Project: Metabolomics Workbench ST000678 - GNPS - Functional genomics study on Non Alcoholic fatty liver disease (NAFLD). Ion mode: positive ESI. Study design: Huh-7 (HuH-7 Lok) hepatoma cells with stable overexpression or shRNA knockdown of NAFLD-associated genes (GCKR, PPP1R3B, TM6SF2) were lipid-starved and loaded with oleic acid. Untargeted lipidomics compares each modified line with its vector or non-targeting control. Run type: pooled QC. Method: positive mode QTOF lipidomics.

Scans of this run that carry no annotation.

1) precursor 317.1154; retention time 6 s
	59.0616 <4%>
	88.1123 <3%>
	98.9756 <8%>
	102.0868 <2%>
	102.1271 <2%>
	128.9532 <2%>
	154.9300 <2%>
	196.9145 <3%>
	196.9485 <4%>
	214.9571 <3%>
	216.9447 <2%>
	234.9160 <3%>
	246.2294 <2%>
	256.8811 <1%>
	256.9660 <74%>
	256.9978 <2%>
	257.0564 <2%>
	257.2386 <1%>
	257.9788 <1%>
	258.2470 <3%>
	274.9713 <3%>
	280.9255 <2%>
	282.1433 <2%>
	282.2080 <4%>
	282.2369 <2%>
	282.2508 <3%>
	282.2708 <2%>
	298.9012 <6%>
	298.9455 <5%>
	299.1451 <4%>
	299.2464 <4%>
	300.1346 <4%>
	300.1908 <4%>
	300.2630 <3%>
	300.3029 <4%>
	317.1151 <100%>

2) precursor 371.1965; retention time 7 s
	57.0721 <2%>
	59.0625 <81%>
	88.1109 <5%>
	101.0632 <3%>
	102.1256 <2%>
	111.0461 <6%>
	123.0826 <2%>
	128.9500 <4%>
	129.0540 <17%>
	147.0652 <3%>
	157.0931 <2%>
	166.9535 <8%>
	197.1251 <3%>
	204.9081 <2%>
	241.1756 <4%>
	244.9233 <2%>
	246.8776 <2%>
	259.1931 <8%>
	266.9813 <4%>
	267.9639 <3%>
	268.9763 <16%>
	312.2194 <3%>
	335.1872 <3%>
	336.2164 <2%>
	353.1958 <2%>
	353.3043 <6%>
	354.2542 <3%>
	356.2182 <2%>
	371.1978 <100%>

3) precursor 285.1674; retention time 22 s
	104.9915 <6%>
	112.8952 <21%>
	114.8925 <6%>
	120.9659 <46%>
	150.9770 <2%>
	152.0555 <6%>
	153.0593 <8%>
	166.9492 <8%>
	186.9946 <4%>
	202.9685 <100%>
	225.0332 <6%>
	244.0791 <4%>

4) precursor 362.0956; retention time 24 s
	104.1051 <7%>
	112.8952 <27%>
	114.8925 <31%>
	136.9383 <7%>
	151.9471 <11%>
	165.9669 <100%>
	166.9502 <10%>
	167.9543 <6%>
	168.9449 <5%>
	180.0004 <10%>
	181.9637 <28%>
	191.9800 <14%>
	197.9727 <25%>
	198.9750 <16%>
	203.9301 <5%>
	205.9598 <8%>
	221.0163 <38%>
	222.0129 <27%>
	246.7829 <9%>
	262.7634 <7%>
	263.9249 <6%>
	263.9461 <48%>
	264.0445 <11%>
	278.8965 <15%>
	279.9002 <23%>
	279.9472 <14%>
	280.0045 <9%>
	280.0545 <24%>
	280.0902 <86%>
	285.8324 <6%>
	287.9485 <6%>
	302.0792 <23%>
	303.9310 <6%>
	304.1227 <6%>
	362.0984 <65%>

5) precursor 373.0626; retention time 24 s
	96.9233 <2%>
	112.8955 <12%>
	114.8922 <9%>
	116.8901 <4%>
	135.0027 <3%>
	136.9370 <2%>
	150.9767 <10%>
	166.9487 <6%>
	176.0111 <2%>
	191.9825 <6%>
	192.9651 <6%>
	192.9864 <7%>
	197.9943 <3%>
	208.0142 <6%>
	208.9783 <2%>
	209.0132 <10%>
	222.9827 <2%>
	222.9947 <2%>
	223.0258 <2%>
	230.9109 <4%>
	238.9892 <2%>
	240.8845 <2%>
	260.9350 <4%>
	272.8339 <2%>
	274.8181 <6%>
	274.8371 <2%>
	274.9595 <2%>
	275.1121 <2%>
	290.9355 <21%>
	291.0122 <3%>
	291.0849 <7%>
	298.8461 <8%>
	299.0198 <2%>
	299.0867 <2%>
	356.1223 <3%>
	373.0622 <100%>

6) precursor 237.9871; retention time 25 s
	120.0838 <1%>
	134.0974 <2%>
	136.9424 <1%>
	137.9443 <2%>
	138.9401 <4%>
	139.9397 <2%>
	145.0875 <1%>
	156.0455 <4%>
	164.0264 <2%>
	176.9955 <1%>
	180.0022 <10%>
	193.1572 <1%>
	195.0015 <6%>
	203.0951 <2%>
	205.9560 <1%>
	221.0803 <1%>
	221.1538 <3%>
	237.9888 <100%>

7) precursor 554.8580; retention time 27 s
	112.8948 <23%>
	136.9384 <16%>
	165.9648 <8%>
	166.9467 <12%>
	176.8761 <7%>
	218.9432 <9%>
	237.9875 <9%>
	245.9522 <7%>
	276.8981 <26%>
	277.0847 <7%>
	292.8769 <75%>
	316.9130 <10%>
	360.9621 <7%>
	374.9780 <6%>
	390.9728 <18%>
	390.9935 <6%>
	398.9216 <6%>
	412.9620 <16%>
	456.8492 <9%>
	456.8815 <34%>
	456.9036 <9%>
	456.9216 <21%>
	457.0287 <14%>
	457.0906 <8%>
	457.1237 <14%>
	457.1476 <18%>
	472.8856 <6%>
	494.9458 <12%>
	495.0895 <13%>
	495.1595 <7%>
	554.8652 <100%>

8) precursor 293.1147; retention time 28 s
	59.0494 <1%>
	59.0613 <1%>
	94.9312 <1%>
	101.0582 <5%>
	112.8962 <34%>
	120.0815 <2%>
	123.0739 <1%>
	133.0975 <1%>
	135.0007 <1%>
	136.9414 <5%>
	137.0920 <1%>
	144.1021 <1%>
	146.0998 <1%>
	149.0275 <3%>
	150.9820 <1%>
	173.0281 <1%>
	195.1078 <1%>
	198.1041 <1%>
	203.0543 <2%>
	205.1656 <2%>
	210.0188 <2%>
	211.0791 <5%>
	215.0846 <1%>
	232.9654 <10%>
	233.0682 <2%>
	233.1037 <1%>
	233.1522 <2%>
	235.1293 <3%>
	237.1109 <4%>
	237.1313 <1%>
	250.1146 <1%>
	263.1268 <2%>
	275.1832 <1%>
	276.1182 <2%>
	276.1909 <3%>
	293.1160 <100%>

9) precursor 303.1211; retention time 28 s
	58.9956 <4%>
	59.0619 <4%>
	94.9280 <7%>
	116.0503 <6%>
	122.9248 <14%>
	130.0547 <6%>
	131.0735 <8%>
	135.0776 <3%>
	136.9374 <29%>
	138.9388 <100%>
	142.1581 <8%>
	149.1307 <4%>
	200.1533 <50%>
	202.9715 <10%>
	204.9274 <12%>
	204.9937 <5%>
	218.9381 <14%>
	220.8982 <5%>
	220.9398 <37%>
	220.9601 <5%>
	226.0605 <5%>
	226.1518 <9%>
	234.9181 <13%>
	242.9259 <4%>
	243.0095 <4%>
	243.0810 <5%>
	258.9349 <15%>
	258.9507 <6%>
	268.1554 <6%>
	268.1990 <20%>
	285.1719 <8%>
	285.2453 <8%>
	286.1212 <8%>
	286.1479 <22%>
	286.2080 <4%>

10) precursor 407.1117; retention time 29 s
	94.0792 <9%>
	105.0699 <20%>
	106.0679 <9%>
	112.8956 <16%>
	121.0616 <14%>
	122.0684 <17%>
	127.0964 <7%>
	136.9368 <21%>
	166.9510 <38%>
	209.0084 <6%>
	210.8652 <6%>
	218.9475 <7%>
	226.9825 <8%>
	245.9546 <9%>
	248.9347 <13%>
	264.9226 <23%>
	268.1126 <5%>
	269.1311 <5%>
	308.1635 <6%>
	308.8427 <26%>
	308.9131 <10%>
	309.0735 <9%>
	309.0934 <21%>
	309.1404 <24%>
	309.1686 <13%>
	324.9376 <8%>
	324.9519 <6%>
	325.0931 <14%>
	325.1357 <6%>
	325.1434 <6%>
	346.9131 <27%>
	346.9315 <6%>
	347.0192 <9%>
	347.1638 <18%>
	389.1847 <21%>
	390.1925 <100%>

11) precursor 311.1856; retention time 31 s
	101.0600 <4%>
	111.0448 <7%>
	114.8922 <3%>
	121.1021 <5%>
	123.0849 <8%>
	135.0802 <9%>
	137.0957 <4%>
	139.0116 <7%>
	139.0750 <5%>
	153.0534 <15%>
	163.1105 <8%>
	166.1584 <6%>
	177.1035 <7%>
	181.1305 <6%>
	191.1046 <16%>
	194.1539 <9%>
	194.1704 <3%>
	209.1175 <100%>
	221.1173 <5%>
	228.0283 <8%>
	229.1242 <5%>
	235.0788 <4%>
	237.1135 <80%>
	237.1360 <4%>
	250.9356 <7%>
	251.1271 <8%>
	251.1752 <11%>
	253.1486 <6%>
	255.1223 <36%>
	266.1869 <6%>
	293.1779 <31%>
	293.2135 <7%>
	294.1343 <3%>
	294.1897 <5%>
	294.2048 <9%>
	294.2577 <6%>

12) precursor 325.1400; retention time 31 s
	55.0570 <2%>
	59.0596 <1%>
	84.0839 <2%>
	86.0978 <4%>
	88.1096 <1%>
	91.0562 <5%>
	119.0879 <1%>
	135.0776 <1%>
	148.1140 <1%>
	160.9027 <4%>
	166.9488 <3%>
	166.9570 <1%>
	180.1764 <4%>
	195.1032 <1%>
	208.1699 <11%>
	209.0553 <2%>
	209.1127 <1%>
	224.0356 <2%>
	224.1401 <1%>
	226.1765 <2%>
	233.1636 <12%>
	239.1528 <1%>
	242.0403 <4%>
	242.9867 <1%>
	251.1327 <3%>
	253.1396 <1%>
	262.8661 <4%>
	264.9279 <2%>
	267.1593 <2%>
	279.1239 <1%>
	307.1599 <3%>
	307.1933 <1%>
	308.1617 <1%>
	308.2011 <1%>
	308.2577 <5%>
	325.1440 <100%>

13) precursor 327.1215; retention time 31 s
	91.0553 <1%>
	98.9848 <7%>
	118.0942 <1%>
	152.0633 <2%>
	153.0227 <2%>
	169.0913 <1%>
	174.9900 <5%>
	180.0998 <1%>
	197.0588 <1%>
	197.0647 <1%>
	207.9937 <1%>
	215.0140 <1%>
	215.0270 <3%>
	226.1117 <1%>
	228.1015 <1%>
	229.1323 <1%>
	245.0979 <2%>
	250.9979 <6%>
	251.0544 <3%>
	253.0887 <2%>
	254.1051 <3%>
	267.0163 <1%>
	267.0532 <3%>
	267.1479 <2%>
	274.0918 <1%>
	281.0946 <1%>
	283.0128 <1%>
	295.1258 <2%>
	309.1482 <1%>
	309.1693 <1%>
	309.2165 <1%>
	310.1578 <2%>
	310.1802 <1%>
	310.2133 <2%>
	310.2338 <3%>
	327.1239 <100%>

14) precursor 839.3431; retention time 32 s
	425.1364 <42%>
	453.1668 <100%>
	839.3391 <15%>

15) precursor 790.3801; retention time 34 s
	105.0710 <6%>
	121.0672 <2%>
	267.1270 <5%>
	376.2191 <2%>
	376.2767 <2%>
	376.3622 <10%>
	387.1804 <100%>
	404.2076 <67%>
	437.1931 <2%>
	438.1941 <2%>
	453.1686 <19%>
	454.1730 <14%>
	605.5429 <5%>
	605.5709 <4%>
	790.3890 <56%>

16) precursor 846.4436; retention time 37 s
	119.0855 <11%>
	135.0800 <3%>
	281.1386 <8%>
	295.1181 <2%>
	397.2020 <2%>
	415.2119 <100%>
	432.2385 <52%>
	846.4444 <24%>

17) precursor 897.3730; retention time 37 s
	453.1684 <100%>
	483.1691 <61%>
	897.3751 <30%>

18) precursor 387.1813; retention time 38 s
	69.0344 <1%>
	77.0397 <1%>
	83.0487 <1%>
	93.0693 <1%>
	103.0541 <1%>
	105.0696 <57%>
	119.0475 <2%>
	121.0643 <10%>
	129.0516 <1%>
	147.0663 <2%>
	175.0146 <8%>
	231.0793 <2%>
	267.1236 <5%>
	275.0677 <3%>
	281.1024 <2%>
	331.1304 <27%>
	387.1845 <100%>

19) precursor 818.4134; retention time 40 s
	119.0847 <8%>
	135.0817 <2%>
	281.1378 <5%>
	387.1852 <30%>
	404.2096 <12%>
	415.2110 <100%>
	432.2377 <56%>
	818.4130 <42%>

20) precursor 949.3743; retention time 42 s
	437.1908 <4%>
	453.1664 <100%>
	475.1493 <9%>
	535.1702 <41%>
	867.3790 <3%>
	889.3580 <30%>
	949.3787 <37%>

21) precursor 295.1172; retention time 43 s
	81.0724 <4%>
	99.0405 <4%>
	105.0672 <12%>
	119.0836 <3%>
	123.0801 <4%>
	127.0349 <7%>
	133.0630 <100%>
	133.1033 <5%>
	134.0230 <3%>
	135.1154 <3%>
	145.0455 <3%>
	149.0201 <7%>
	149.1302 <4%>
	151.0762 <7%>
	161.0952 <8%>
	161.1346 <3%>
	162.1026 <6%>
	165.0168 <3%>
	165.0479 <4%>
	176.1158 <13%>
	193.1537 <5%>
	221.0816 <6%>
	221.1179 <18%>
	222.1208 <20%>
	231.2116 <3%>
	235.1547 <5%>
	249.2253 <4%>
	259.2099 <4%>
	260.1798 <3%>
	277.1025 <9%>
	277.1516 <5%>
	277.2162 <21%>
	278.1755 <8%>
	278.1909 <9%>
	278.2014 <3%>
	295.1181 <92%>

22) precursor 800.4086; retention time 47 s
	119.0853 <9%>
	281.1393 <6%>
	313.1180 <9%>
	369.1828 <43%>
	386.2082 <23%>
	414.2344 <2%>
	415.2103 <100%>
	432.2383 <27%>
	453.1658 <2%>
	454.1728 <3%>
	800.4136 <31%>

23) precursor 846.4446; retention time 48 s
	119.0856 <8%>
	135.0797 <2%>
	281.1390 <6%>
	415.2124 <100%>
	432.2394 <32%>
	846.4457 <20%>

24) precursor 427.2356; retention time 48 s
	59.0622 <25%>
	392.3108 <1%>
	427.2365 <100%>

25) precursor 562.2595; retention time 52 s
	102.0528 <3%>
	119.0844 <28%>
	130.0497 <10%>
	130.0891 <5%>
	133.0623 <4%>
	135.0795 <8%>
	147.1108 <12%>
	148.0585 <46%>
	148.1132 <5%>
	148.1245 <7%>
	279.1622 <3%>
	281.1355 <5%>
	399.2849 <2%>
	413.2989 <4%>
	415.2127 <100%>
	419.2205 <4%>
	437.1846 <5%>
	437.2015 <10%>
	459.1732 <3%>
	502.2068 <3%>
	526.0945 <5%>
	527.3092 <4%>
	544.3584 <3%>
	545.2545 <3%>

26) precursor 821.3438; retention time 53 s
	407.1420 <15%>
	407.1831 <35%>
	437.1938 <45%>
	453.1678 <100%>

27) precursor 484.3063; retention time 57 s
	69.0431 <1%>
	71.0864 <1%>
	88.1126 <32%>
	89.0610 <2%>
	117.0886 <1%>
	133.0831 <2%>
	157.1559 <1%>
	177.1086 <1%>
	201.1853 <1%>
	221.1351 <1%>
	245.2107 <3%>
	283.1718 <1%>
	327.2050 <3%>
	333.2603 <1%>
	391.2920 <2%>
	416.2238 <1%>
	431.3067 <1%>
	467.3052 <1%>
	467.3575 <17%>
	484.3053 <100%>

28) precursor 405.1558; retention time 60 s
	59.0658 <5%>
	106.0723 <3%>
	121.0671 <3%>
	122.0675 <2%>
	133.0620 <6%>
	134.0717 <3%>
	147.1143 <2%>
	175.0159 <13%>
	227.0405 <4%>
	231.0821 <6%>
	254.1294 <2%>
	268.1212 <2%>
	293.0307 <14%>
	322.2105 <5%>
	331.1491 <2%>
	332.1313 <3%>
	332.1506 <5%>
	337.1658 <2%>
	337.2086 <3%>
	343.2162 <3%>
	344.9569 <3%>
	345.2386 <5%>
	349.0974 <100%>
	363.2082 <8%>
	370.3085 <6%>
	386.9478 <4%>
	388.1832 <24%>
	388.2040 <17%>

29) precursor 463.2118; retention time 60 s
	59.0622 <14%>
	329.1091 <1%>
	342.0172 <1%>
	381.1038 <3%>
	386.1830 <1%>
	401.1030 <1%>
	403.1394 <2%>
	405.2191 <1%>
	422.1789 <8%>
	422.2031 <3%>
	430.0890 <1%>
	445.2940 <3%>
	446.1252 <2%>
	446.2533 <1%>
	454.8525 <1%>
	463.2127 <100%>

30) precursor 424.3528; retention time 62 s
	59.0594 <2%>
	59.0670 <4%>
	102.0974 <2%>
	145.1024 <7%>
	149.0210 <6%>
	175.0133 <11%>
	195.1281 <6%>
	213.1926 <6%>
	239.1517 <19%>
	257.2450 <3%>
	265.1558 <15%>
	265.1832 <7%>
	283.1684 <13%>
	293.1442 <3%>
	293.1567 <3%>
	295.0338 <28%>
	325.1707 <7%>
	343.1769 <4%>
	343.1915 <24%>
	351.0947 <55%>
	364.1923 <6%>
	365.1355 <6%>
	375.2122 <20%>
	389.3239 <6%>
	389.3442 <6%>
	407.1577 <100%>
	407.2140 <4%>
	407.2368 <4%>
	407.3333 <57%>
	424.3577 <72%>

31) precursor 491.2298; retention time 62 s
	59.0620 <9%>
	102.1252 <1%>
	119.0836 <1%>
	120.0953 <1%>
	135.0794 <4%>
	340.1886 <1%>
	386.1966 <1%>
	431.2349 <5%>
	456.2397 <7%>
	474.1943 <3%>
	491.2343 <100%>

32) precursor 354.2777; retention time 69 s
	59.0613 <3%>
	83.0860 <2%>
	88.1126 <100%>
	89.0561 <6%>
	90.0599 <3%>
	114.0516 <2%>
	163.1437 <3%>
	166.0536 <3%>
	175.1295 <6%>
	195.1306 <2%>
	196.1206 <11%>
	197.1338 <6%>
	199.1455 <2%>
	211.1175 <2%>
	233.9212 <3%>
	253.1507 <8%>
	271.9387 <8%>
	294.1627 <3%>
	313.2263 <4%>
	319.2867 <10%>
	336.2337 <4%>
	336.2925 <4%>
	337.2005 <12%>
	337.2243 <7%>
	337.2806 <23%>

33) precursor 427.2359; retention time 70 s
	59.0626 <16%>
	88.1136 <1%>
	105.0314 <1%>
	119.0826 <4%>
	323.0226 <1%>
	329.1153 <4%>
	365.2167 <2%>
	385.1767 <2%>
	385.1983 <1%>
	386.1635 <1%>
	386.2453 <2%>
	409.2674 <1%>
	427.2330 <100%>

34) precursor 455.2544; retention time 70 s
	59.0627 <46%>
	335.1534 <1%>
	392.3228 <2%>
	392.9257 <1%>
	397.1910 <2%>
	402.3229 <2%>
	437.3060 <1%>
	438.3552 <5%>
	455.2553 <100%>

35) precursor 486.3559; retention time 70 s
	59.0673 <1%>
	71.0651 <2%>
	88.1123 <27%>
	102.1298 <2%>
	149.0239 <1%>
	199.0818 <1%>
	217.0873 <1%>
	235.1003 <4%>
	297.0541 <1%>
	299.1657 <2%>
	366.1479 <2%>
	383.1103 <21%>
	399.2502 <10%>
	401.1215 <1%>
	401.1418 <1%>
	469.1872 <25%>
	469.2482 <5%>
	469.3500 <2%>
	469.3722 <6%>
	486.3582 <100%>

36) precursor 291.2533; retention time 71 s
	71.0866 <27%>
	89.0610 <51%>
	119.0848 <4%>
	123.0785 <9%>
	133.0603 <5%>
	133.0880 <23%>
	151.0969 <100%>
	190.0432 <17%>
	208.1770 <23%>
	214.0337 <24%>
	229.2200 <6%>
	232.1795 <25%>
	243.2515 <57%>
	256.1725 <26%>
	256.1974 <26%>
	272.9533 <7%>
	273.1761 <13%>
	273.1963 <30%>
	274.1816 <26%>

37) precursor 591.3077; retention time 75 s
	59.0624 <4%>
	133.0852 <1%>
	172.1720 <2%>
	176.0098 <1%>
	177.1147 <2%>
	291.2237 <2%>
	292.2376 <4%>
	313.2368 <36%>
	313.3211 <58%>
	368.0642 <2%>
	393.0930 <1%>
	416.2079 <2%>
	419.1844 <2%>
	468.9215 <1%>
	477.2070 <3%>
	533.1844 <1%>
	574.2424 <8%>
	574.3740 <4%>
	574.4059 <13%>
	591.3116 <100%>

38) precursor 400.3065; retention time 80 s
	57.0711 <4%>
	88.1106 <31%>
	89.0595 <4%>
	97.0365 <2%>
	121.0618 <10%>
	133.0649 <33%>
	133.0843 <8%>
	135.1203 <4%>
	151.0753 <8%>
	165.0904 <16%>
	177.1094 <5%>
	199.0679 <6%>
	209.1113 <14%>
	209.1586 <3%>
	221.1122 <4%>
	233.1121 <15%>
	249.1129 <55%>
	257.1555 <4%>
	271.1537 <88%>
	277.2148 <8%>
	311.3048 <7%>
	313.1916 <4%>
	318.1197 <10%>
	340.2721 <3%>
	340.2858 <6%>
	365.3168 <6%>
	383.1840 <11%>
	383.2294 <5%>
	383.2823 <100%>
	383.3181 <7%>

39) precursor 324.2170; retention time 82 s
	57.0716 <1%>
	109.1030 <1%>
	139.0133 <1%>
	139.0857 <1%>
	149.0205 <30%>
	181.0593 <2%>
	205.0834 <19%>
	223.1043 <9%>
	223.1322 <3%>
	240.1348 <1%>
	265.1594 <3%>
	279.0922 <6%>
	279.1615 <36%>
	282.1626 <7%>
	306.2583 <3%>
	307.2233 <12%>
	307.2551 <1%>
	307.2662 <7%>
	324.2192 <100%>

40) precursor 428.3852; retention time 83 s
	59.0625 <23%>
	88.1100 <3%>
	102.1227 <1%>
	267.1534 <2%>
	327.0916 <2%>
	368.1967 <1%>
	411.2130 <2%>
	411.2902 <1%>
	411.3117 <1%>
	428.3842 <100%>
